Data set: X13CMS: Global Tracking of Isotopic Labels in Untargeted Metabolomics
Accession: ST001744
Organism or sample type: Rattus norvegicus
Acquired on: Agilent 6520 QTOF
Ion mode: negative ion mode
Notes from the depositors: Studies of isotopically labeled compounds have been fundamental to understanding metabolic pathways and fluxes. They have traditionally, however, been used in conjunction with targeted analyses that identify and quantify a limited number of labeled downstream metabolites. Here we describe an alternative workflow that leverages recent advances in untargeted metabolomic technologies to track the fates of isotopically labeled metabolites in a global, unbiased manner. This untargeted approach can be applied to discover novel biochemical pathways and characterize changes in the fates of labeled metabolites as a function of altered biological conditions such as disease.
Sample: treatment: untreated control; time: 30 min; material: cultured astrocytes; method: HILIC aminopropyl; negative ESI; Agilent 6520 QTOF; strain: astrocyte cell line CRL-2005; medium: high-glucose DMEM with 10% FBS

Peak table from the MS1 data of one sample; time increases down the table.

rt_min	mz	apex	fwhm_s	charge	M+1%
2.46	462.960	5.2e3	24	-	-
2.46	381.237	4.9e3	32	-	-
2.46	337.199	3.9e3	30	-	-
2.46	357.130	2.4e3	7	-	-
2.47	450.258	5.9e3	47	-	-
2.47	356.047	4.4e3	18	-	-
2.47	307.191	3.2e3	26	-	-
2.47	628.320	2.6e3	19	1	54
2.47	586.352	2.2e3	6	-	-
2.49	732.400	2.6e3	27	-	-
2.50	568.354	9.2e3	8	1	37
2.50	607.313	4.5e3	34	1	49
2.50	367.225	4.0e3	22	1	26
2.50	332.058	2.3e3	23	-	-
2.50	235.179	2.3e3	128	-	-
2.50	330.991	2.1e3	42	-	-
2.52	343.140	9.8e3	11	-	-
2.52	563.284	7.5e3	28	1	47
2.52	566.339	6.9e3	8	1	39
2.52	287.088	6.5e3	14	-	-
2.52	231.080	4.6e3	19	-	-
2.52	122.974	3.3e3	19	-	-
2.52	588.315	2.6e3	8	-	-
2.52	538.302	2.4e3	12	-	-
2.53	681.291	6.6e3	18	1	46
2.53	476.245	5.4e3	22	-	-
2.53	277.059	4.5e3	31	-	-
2.53	274.060	3.7e3	152	-	-
2.53	301.235	3.6e3	23	-	-
2.53	804.564	3.1e3	19	-	-
2.53	441.248	2.4e3	22	-	-
2.53	651.334	2.4e3	33	-	-
2.53	295.157	2.2e3	21	-	-
2.53	351.101	2.1e3	10	-	-
2.55	776.537	2.7e3	16	-	-
2.55	248.065	2.3e3	23	-	-
2.56	241.080	8.5e3	27	1	19
2.56	477.239	2.2e3	12	-	-
2.58	211.063	7.2e3	73	-	-
2.60	353.205	9.5e3	27	1	26
2.60	194.056	4.3e3	87	-	-
2.60	344.981	3.3e3	38	-	-
2.60	304.079	3.0e3	14	-	-
2.60	412.963	2.2e3	19	-	-
2.61	194.937	3.5e3	84	-	-
2.61	397.220	3.2e3	28	-	-
2.61	127.001	2.6e3	46	-	-
2.63	301.102	3.9e3	20	-	-
2.63	136.989	3.2e3	76	-	-
2.63	552.312	2.7e3	37	-	-
2.64	245.095	3.0e3	8	-	-
2.64	255.025	2.7e3	39	-	-
2.66	225.084	4.0e3	18	-	-
2.66	144.044	2.2e3	17	-	-
2.67	56.996	3.2e3	66	-	-
2.69	309.171	6.3e3	22	1	22
2.71	387.181	9.6e3	25	-	-
2.71	245.092	3.0e3	8	-	-
2.71	195.044	2.1e3	7	-	-
2.74	286.100	4.9e3	204	-	-
2.74	551.266	2.6e3	34	-	-
2.75	134.972	6.4e3	134	-	-
2.75	145.036	2.4e3	9	-	-
2.80	103.017	3.0e3	35	-	-
2.80	343.164	2.9e3	12	-	-
2.80	714.386	2.3e3	9	-	-
2.81	818.577	7.8e3	40	1	53
2.81	582.364	7.7e3	63	1	34
2.81	793.398	2.7e3	13	-	-
2.81	698.403	2.5e3	18	-	-
2.81	342.196	2.5e3	25	-	-
2.81	445.193	2.2e3	25	-	-
2.81	489.210	2.2e3	32	-	-
2.81	178.966	2.1e3	19	-	-
2.83	357.150	5.0e3	31	-	-
2.83	580.353	4.7e3	66	-	-
2.83	844.592	3.2e3	30	1	58
2.83	234.085	3.1e3	53	-	-
2.83	557.316	2.1e3	5	-	-
2.85	388.152	6.0e3	45	-	-
2.85	790.548	5.5e3	39	1	63
2.86	816.564	3.2e3	36	1	51
2.91	537.249	4.6e3	28	1	50
2.91	465.285	2.7e3	32	1	42
2.92	250.142	2.1e3	18	-	-
2.92	353.137	2.1e3	16	-	-
2.94	409.173	2.9e3	22	-	-
2.96	547.254	3.9e3	22	-	-
2.96	407.185	2.2e3	8	-	-
2.97	176.983	5.3e3	127	-	-
3.00	553.260	3.0e3	18	-	-
3.05	158.044	2.5e3	28	-	-
3.06	287.091	4.3e3	40	-	-
3.06	257.057	2.3e3	10	-	-
3.08	227.068	5.1e3	13	-	-
3.08	268.077	2.2e3	42	-	-
3.08	305.097	2.2e3	52	-	-
3.13	404.147	6.4e3	41	-	-
3.14	524.258	2.5e3	26	-	-
3.16	230.985	2.5e3	28	-	-
3.16	552.322	2.2e3	27	-	-
3.16	393.164	2.1e3	25	-	-
3.17	523.232	4.4e3	26	-	-
3.17	189.039	3.2e3	52	-	-
3.19	539.241	2.9e3	25	-	-
3.19	263.043	2.9e3	14	-	-
3.21	117.018	6.0e3	53	-	-
3.21	557.251	2.6e3	22	-	-
3.21	351.153	2.5e3	14	-	-
3.21	557.319	2.2e3	19	-	-
3.22	307.155	2.6e3	40	-	-
3.24	227.067	5.4e3	32	-	-
3.24	395.149	3.6e3	22	-	-
3.24	393.160	2.5e3	12	-	-
3.25	521.230	2.5e3	23	-	-
3.28	87.009	8.4e3	52	-	-
3.28	314.166	4.6e3	26	-	-
3.31	245.014	7.7e3	18	-	-
3.31	275.102	2.8e3	34	-	-
3.33	245.077	8.0e3	40	-	-
3.35	337.179	4.4e3	26	-	-
3.35	289.099	2.1e3	10	-	-
3.42	351.100	2.7e3	23	-	-
3.42	509.210	2.1e3	36	-	-
3.42	180.997	2.1e3	19	-	-
3.44	229.034	2.5e3	48	-	-
3.46	505.207	5.6e3	23	1	37
3.46	300.148	2.2e3	21	-	-
3.47	162.048	2.2e3	54	-	-
3.50	375.128	2.6e3	63	-	-
3.52	255.087	3.0e3	36	-	-
3.55	195.084	7.9e3	47	-	-
3.56	270.046	8.9e3	54	-	-
3.56	153.016	2.5e3	55	-	-
3.56	229.037	2.4e3	22	-	-
3.58	323.166	5.3e3	27	-	-
3.60	135.062	8.3e3	46	-	-
3.64	194.986	8.5e3	38	-	-
3.66	255.029	2.8e3	14	-	-
3.72	283.132	3.8e3	21	-	-
3.72	326.102	2.5e3	10	-	-
3.74	166.956	3.3e3	54	-	-
3.77	234.078	2.5e3	55	-	-
3.77	598.271	2.2e3	54	-	-
3.78	215.038	7.2e3	46	-	-
3.78	324.085	2.4e3	48	-	-
3.80	100.986	7.2e3	69	-	-
3.80	351.104	3.2e3	37	-	-
3.80	251.093	2.1e3	10	-	-
3.82	288.103	3.9e3	51	-	-
3.83	99.006	5.8e3	198	-	-
3.83	122.967	4.7e3	53	-	-
3.83	201.048	2.5e3	10	-	-
3.85	309.151	5.3e3	29	-	-
3.85	188.938	4.1e3	67	-	-
3.85	325.071	2.5e3	55	-	-
3.86	56.996	6.5e3	69	-	-
3.88	309.276	2.4e3	28	-	-
3.88	234.075	2.2e3	8	-	-
3.91	145.031	2.7e3	17	-	-
3.91	275.098	2.6e3	52	-	-
3.92	327.228	8.7e3	31	-	-
3.94	247.054	5.8e3	116	-	-
3.94	116.961	3.5e3	95	-	-
3.96	201.036	3.5e3	6	-	-
3.97	367.239	2.3e3	15	-	-
3.99	342.243	2.8e3	36	-	-
3.99	326.105	2.2e3	30	-	-
4.00	307.260	2.5e3	37	-	-
4.00	289.106	2.4e3	19	-	-
4.02	208.069	7.1e3	132	-	-
4.04	135.062	4.7e3	8	-	-
4.05	223.078	4.1e3	67	-	-
4.07	329.247	5.1e3	34	-	-
4.08	254.093	6.1e3	56	-	-
4.08	201.028	5.4e3	9	-	-
4.10	279.037	8.8e3	36	-	-
4.10	201.032	4.9e3	12	-	-
4.10	567.529	4.6e3	25	-	-
4.10	381.242	2.6e3	30	-	-
4.10	245.084	2.4e3	9	-	-
4.11	295.133	3.7e3	30	-	-
4.11	270.050	2.6e3	9	-	-
4.11	298.073	2.4e3	21	-	-
4.13	255.030	3.4e3	66	-	-
4.14	163.059	5.8e3	68	-	-
4.14	194.065	3.5e3	54	-	-
4.14	367.243	2.8e3	31	-	-
4.16	306.055	9.0e3	36	1	19
4.16	305.244	5.2e3	33	-	-
4.16	477.337	4.5e3	21	-	-
4.16	265.045	3.8e3	17	-	-
4.16	293.174	2.4e3	19	-	-
4.16	203.050	2.3e3	56	-	-
4.16	244.063	2.3e3	18	-	-
4.17	230.996	4.4e3	19	-	-
4.17	328.230	4.2e3	38	-	-
4.17	255.089	2.3e3	20	-	-
4.19	281.034	3.7e3	30	-	-
4.19	509.344	3.5e3	28	1	36
